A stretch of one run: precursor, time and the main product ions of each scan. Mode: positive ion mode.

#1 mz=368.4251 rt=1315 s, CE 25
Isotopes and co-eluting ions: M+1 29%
129.0546 = 1,
202.0777 = 1,
368.4249 = 100

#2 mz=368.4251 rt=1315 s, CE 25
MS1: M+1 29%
100.9523 = 1,
115.8486 = 1,
129.0545 = 1,
136.0426 = 1,
147.0651 = 1,
150.9337 = 1,
150.9403 = 1,
150.9533 = 1,
176.2052 = 1,
190.8803 = 1,
202.0777 = 2,
213.1704 = 1,
296.2380 = 1,
299.6797 = 1,
368.4250 = 100

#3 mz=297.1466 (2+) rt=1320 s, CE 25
77.9193 = 35,
81.8193 = 34,
82.8220 = 33,
84.5365 = 36,
95.0857 = 51,
173.5433 = 92,
202.0777 = 100,
225.8752 = 41,
242.8849 = 43,
279.2317 = 70,
299.0623 = 96,
397.2917 = 36,
414.6320 = 43,
480.6490 = 35

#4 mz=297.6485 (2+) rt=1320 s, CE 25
106.3219 = 26,
120.7258 = 27,
124.9133 = 30,
129.7137 = 25,
173.5461 = 100,
202.0777 = 68,
242.2866 = 34,
257.2479 = 37,
279.2320 = 49,
300.0625 = 30,
398.1271 = 31,
407.0454 = 42,
495.7572 = 28,
507.0734 = 30,
509.2499 = 29

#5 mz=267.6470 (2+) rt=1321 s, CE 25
72.9085 = 38,
80.2079 = 35,
95.0855 = 43,
101.8354 = 38,
126.5557 = 34,
170.2460 = 49,
173.5407 = 92,
173.5495 = 77,
192.6292 = 41,
202.0777 = 100,
303.0730 = 47,
416.9205 = 39

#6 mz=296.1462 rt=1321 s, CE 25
57.0700 = 56,
68.0548 = 35,
71.0858 = 37,
74.8850 = 44,
95.0857 = 58,
143.1253 = 36,
149.0181 = 38,
150.9179 = 41,
150.9306 = 46,
150.9371 = 56,
202.0777 = 100,
220.2371 = 36,
221.1436 = 38,
233.8913 = 36,
256.0039 = 94,
271.9824 = 41,
273.0053 = 63,
277.2159 = 62

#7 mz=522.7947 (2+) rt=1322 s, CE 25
104.1069 = 55,
173.5484 = 24,
184.0738 = 8,
202.0777 = 15,
240.0997 = 18,
313.2742 = 20,
366.6639 = 17,
478.3304 = 100,
479.3333 = 34,
494.2332 = 9,
511.2368 = 17,
512.2404 = 9,
522.7996 = 15,
550.2606 = 12,
567.2641 = 35,
568.2634 = 11,
941.4847 = 10,
942.4901 = 11

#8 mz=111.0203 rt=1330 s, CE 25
51.9370 = 5,
57.0456 = 5,
69.0448 = 39,
72.9372 = 11,
77.9987 = 20,
78.9991 = 7,
87.0041 = 82,
87.9130 = 5,
88.0043 = 100,
90.9478 = 12,
96.0093 = 6,
97.0095 = 31,
108.9587 = 5,
111.0204 = 7

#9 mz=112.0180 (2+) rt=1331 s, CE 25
88.5033 = 39,
97.0095 = 100,
97.5084 = 20,
98.0072 = 90,
99.5121 = 37,
100.0112 = 23,
100.5098 = 25,
106.0148 = 26,
107.0124 = 15,
108.5174 = 54,
109.5151 = 38,
112.0179 = 21,
115.9640 = 46,
116.9719 = 26,
117.9593 = 38,
133.9745 = 33,
135.9700 = 18,
202.0777 = 26

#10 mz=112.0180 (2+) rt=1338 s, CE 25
88.5032 = 33,
97.0095 = 100,
98.0072 = 56,
99.5122 = 40,
100.0111 = 44,
100.5098 = 28,
107.0126 = 22,
108.5176 = 67,
109.5152 = 36,
115.9639 = 36,
116.9721 = 26,
117.9592 = 34,
131.5335 = 16,
133.9747 = 28,
134.9726 = 25,
173.5396 = 21,
173.5484 = 37,
202.0777 = 27

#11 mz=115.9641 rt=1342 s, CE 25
70.0652 = 82,
74.0601 = 100,
88.0758 = 26,
93.0365 = 31

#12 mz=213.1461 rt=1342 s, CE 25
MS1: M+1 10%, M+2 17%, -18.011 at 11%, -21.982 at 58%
149.9405 = 25,
172.9558 = 14,
202.0777 = 33,
213.1461 = 100

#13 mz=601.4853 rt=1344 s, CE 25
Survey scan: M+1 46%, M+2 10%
121.0114 = 12,
173.0920 = 18,
197.0118 = 20,
202.0777 = 26,
211.8553 = 11,
213.0068 = 11,
214.9859 = 24,
229.0015 = 49,
247.0116 = 22,
252.0176 = 13,
281.1052 = 21,
283.0849 = 14,
289.7524 = 11,
341.3046 = 12,
416.3637 = 12,
556.5253 = 12,
601.4868 = 100

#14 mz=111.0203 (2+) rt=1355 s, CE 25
69.0447 = 49,
87.0041 = 63,
88.5033 = 14,
96.0093 = 32,
97.0095 = 100,
98.5120 = 91,
99.5121 = 41,
100.0110 = 23,
106.0148 = 28,
108.5175 = 80,
111.0203 = 46,
113.9636 = 69,
115.9640 = 48,
116.9718 = 12,
131.9742 = 52,
133.9746 = 28,
154.9901 = 26,
202.0777 = 16

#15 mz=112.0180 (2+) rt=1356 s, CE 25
88.0045 = 15,
88.5032 = 31,
97.0095 = 100,
97.5082 = 18,
98.0072 = 66,
99.5124 = 36,
100.0109 = 27,
106.0147 = 39,
107.0128 = 19,
108.5175 = 54,
109.5152 = 46,
115.9640 = 43,
116.9718 = 22,
117.9595 = 40,
133.9745 = 32,
135.9703 = 23,
139.9880 = 15,
202.0777 = 25

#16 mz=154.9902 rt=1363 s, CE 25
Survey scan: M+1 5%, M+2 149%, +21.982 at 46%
71.9403 = 16,
72.9371 = 36,
90.9477 = 50,
99.0060 = 18,
112.9667 = 18,
113.9636 = 100,
114.0913 = 95,
115.9205 = 12,
131.9741 = 54,
154.9904 = 24

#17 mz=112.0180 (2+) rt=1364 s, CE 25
79.4981 = 13,
88.0043 = 100,
88.5032 = 46,
88.5059 = 11,
89.0020 = 82,
97.0096 = 28,
98.0072 = 13,
99.5122 = 42,
100.0110 = 17,
100.5099 = 29,
115.9641 = 55,
116.9718 = 16,
117.9594 = 32,
118.9671 = 12,
133.9745 = 22,
135.9702 = 20,
173.5467 = 14,
202.0777 = 19

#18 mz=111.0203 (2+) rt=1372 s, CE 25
69.0448 = 39,
77.9988 = 24,
78.9991 = 7,
87.0041 = 99,
88.0043 = 100,
88.5032 = 20,
89.5070 = 9,
97.0095 = 33,
98.5120 = 20,
99.5121 = 36,
113.9636 = 65,
115.9640 = 41,
116.9718 = 11,
131.9742 = 22,
133.9745 = 18,
173.5420 = 10,
173.5499 = 8,
202.0777 = 10

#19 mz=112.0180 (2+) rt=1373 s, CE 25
88.0043 = 100,
88.5032 = 50,
88.5059 = 11,
89.0020 = 60,
90.5067 = 10,
97.0094 = 36,
98.0073 = 18,
99.5121 = 40,
100.0110 = 16,
100.5099 = 45,
115.9640 = 55,
116.9717 = 16,
117.9595 = 36,
133.9746 = 10,
135.9703 = 12,
150.9303 = 14,
150.9365 = 17,
202.0777 = 21

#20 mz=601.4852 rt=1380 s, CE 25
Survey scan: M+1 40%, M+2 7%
79.9572 = 3,
99.9493 = 3,
116.9003 = 3,
154.1031 = 3,
197.0119 = 6,
202.0777 = 8,
213.0067 = 7,
214.9859 = 8,
218.9250 = 3,
229.0015 = 25,
232.9967 = 8,
247.0116 = 7,
252.0169 = 6,
281.1055 = 7,
283.0853 = 4,
297.0995 = 5,
341.3042 = 5,
601.4855 = 100

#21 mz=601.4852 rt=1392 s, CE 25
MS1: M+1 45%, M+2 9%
118.1131 = 8,
119.1370 = 8,
150.9338 = 8,
150.9448 = 7,
197.0119 = 15,
202.0777 = 20,
213.0067 = 31,
214.9856 = 31,
229.0016 = 100,
247.0119 = 11,
267.0901 = 18,
281.1063 = 18,
281.9409 = 8,
283.0857 = 15,
332.9212 = 8,
341.3049 = 11,
521.9279 = 8,
571.4205 = 8

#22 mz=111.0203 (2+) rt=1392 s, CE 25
69.0448 = 65,
87.0041 = 72,
96.0093 = 46,
97.0095 = 100,
98.5120 = 70,
99.5122 = 41,
100.0111 = 18,
106.0148 = 35,
108.5175 = 64,
111.0202 = 50,
113.9636 = 68,
115.9640 = 53,
116.9716 = 16,
131.9742 = 55,
133.9746 = 34,
154.9902 = 22,
156.9901 = 13,
202.0777 = 12

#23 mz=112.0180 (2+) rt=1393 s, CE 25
88.0043 = 100,
88.5032 = 53,
88.5059 = 12,
89.0021 = 70,
97.0095 = 37,
98.0073 = 20,
99.5123 = 60,
100.5098 = 18,
115.9640 = 51,
116.9616 = 9,
117.9593 = 32,
129.0354 = 8,
133.9747 = 18,
150.9322 = 11,
156.2477 = 10,
173.5435 = 12,
202.0777 = 19,
204.9750 = 9

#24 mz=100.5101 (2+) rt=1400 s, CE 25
55.0542 = 5,
60.0444 = 100,
83.0855 = 4

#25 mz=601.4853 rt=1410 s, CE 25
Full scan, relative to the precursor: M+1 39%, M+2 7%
92.0807 = 3,
197.0123 = 7,
197.1718 = 3,
198.9911 = 3,
202.0777 = 7,
213.0064 = 14,
214.9860 = 16,
219.0512 = 3,
229.0015 = 46,
230.0014 = 4,
247.0130 = 3,
267.0898 = 6,
281.1054 = 7,
283.0842 = 4,
297.0990 = 3,
340.9206 = 3,
583.4390 = 3,
601.4855 = 100

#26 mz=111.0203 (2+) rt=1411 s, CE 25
69.0448 = 71,
87.0041 = 54,
88.5033 = 17,
96.0093 = 24,
97.0095 = 100,
98.5120 = 92,
99.5122 = 43,
100.0110 = 21,
106.0148 = 21,
108.5175 = 78,
111.0202 = 46,
113.9636 = 55,
115.9640 = 50,
131.9742 = 48,
133.9746 = 32,
154.9903 = 27,
156.9906 = 19,
202.0777 = 16

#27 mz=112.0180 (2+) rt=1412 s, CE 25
88.5032 = 44,
97.0095 = 100,
98.0072 = 82,
99.5123 = 56,
100.0111 = 51,
100.5100 = 29,
106.0149 = 30,
107.0126 = 23,
108.5176 = 84,
109.5152 = 68,
112.0178 = 34,
115.9640 = 66,
117.9594 = 43,
133.9745 = 33,
135.9702 = 24,
156.9904 = 23,
173.5467 = 22,
202.0777 = 34

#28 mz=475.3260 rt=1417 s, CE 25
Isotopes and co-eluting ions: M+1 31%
111.8798 = 16,
133.0866 = 27,
150.9245 = 16,
150.9344 = 24,
150.9461 = 20,
159.9204 = 16,
171.0142 = 19,
202.0777 = 47,
204.2028 = 16,
229.0013 = 36,
313.2742 = 100,
388.2218 = 19,
433.3001 = 57,
434.3002 = 42,
475.3279 = 60

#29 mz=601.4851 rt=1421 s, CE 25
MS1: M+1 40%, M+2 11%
94.1200 = 7,
197.0113 = 21,
198.9911 = 14,
202.0777 = 16,
213.0065 = 33,
214.9855 = 37,
229.0014 = 100,
230.9819 = 7,
232.9966 = 12,
247.0112 = 12,
267.0894 = 10,
281.1054 = 22,
283.0846 = 16,
297.1001 = 10,
313.1553 = 7,
314.1589 = 14,
341.3045 = 8,
535.0272 = 8

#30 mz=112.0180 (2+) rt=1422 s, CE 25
88.0042 = 94,
88.5033 = 65,
89.0020 = 100,
91.5046 = 12,
97.0095 = 39,
98.0072 = 40,
99.5122 = 55,
100.0111 = 25,
100.5100 = 22,
115.9640 = 59,
116.9618 = 12,
116.9720 = 21,
117.9594 = 38,
122.9379 = 13,
133.9746 = 38,
150.9296 = 12,
150.9361 = 24,
202.0777 = 24

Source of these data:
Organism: Homo sapiens
Instrument: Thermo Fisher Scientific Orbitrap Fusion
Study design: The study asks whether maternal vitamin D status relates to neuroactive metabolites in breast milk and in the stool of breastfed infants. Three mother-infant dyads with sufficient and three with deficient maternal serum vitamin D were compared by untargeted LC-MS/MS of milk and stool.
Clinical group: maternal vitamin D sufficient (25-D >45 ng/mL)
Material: infant stool
Extract: methanol
Sample: vitamin d status: High; chromatography: Reversed phase; Phenomenex Luna C18 (100 mm x 1 mm, 3-micron, 100 angstrom Pore)
Dataset: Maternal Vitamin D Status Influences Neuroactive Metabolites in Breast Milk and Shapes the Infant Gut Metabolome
